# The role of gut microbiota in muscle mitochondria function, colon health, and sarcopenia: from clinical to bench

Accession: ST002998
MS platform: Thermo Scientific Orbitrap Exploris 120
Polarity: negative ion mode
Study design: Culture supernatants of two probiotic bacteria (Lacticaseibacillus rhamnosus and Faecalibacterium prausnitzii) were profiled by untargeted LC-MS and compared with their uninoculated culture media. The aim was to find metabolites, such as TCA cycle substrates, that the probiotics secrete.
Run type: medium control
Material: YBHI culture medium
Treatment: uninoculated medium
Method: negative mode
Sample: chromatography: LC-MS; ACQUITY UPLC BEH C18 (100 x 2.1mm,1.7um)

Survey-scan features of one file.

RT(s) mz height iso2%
156 393.2 4.5e6 -
156 387.2 4.1e6 -
156 288.2 3.9e6 -
156 366.1 3.8e6 -
156 506.3 3.7e6 -
157 367.2 3.1e7 -
157 302.2 2.6e7 10
157 249.1 2.1e7 -
157 427.2 9.4e6 -
157 113.0 6.3e6 -
157 429.2 4.6e6 -
158 164.1 7.2e8 -
158 344.1 1.2e8 2
158 179.1 6.2e7 -
158 147.0 5.7e7 2
158 215.0 2.5e7 -
158 342.2 2.4e7 -
158 291.1 1.6e7 -
158 163.1 1.3e7 -
158 330.1 8.3e6 -
158 272.2 7.6e6 -
158 161.0 7.3e6 -
158 71.0 5.1e6 -
158 101.0 4.3e6 -
158 275.1 4.2e6 9
158 143.0 3.8e6 -
158 381.2 1.8e7 -
159 201.1 1.1e8 -
159 173.1 1.6e7 -
160 203.1 1.6e8 -
160 187.1 1.4e8 1
160 407.2 3.8e6 -
160 193.1 3.3e6 -
160 130.1 6.6e8 -
160 494.3 9.5e7 4
160 310.2 1.7e7 -
160 281.1 1.7e7 -
160 397.2 1.1e7 -
160 282.1 9.4e6 18
160 343.2 7.4e6 -
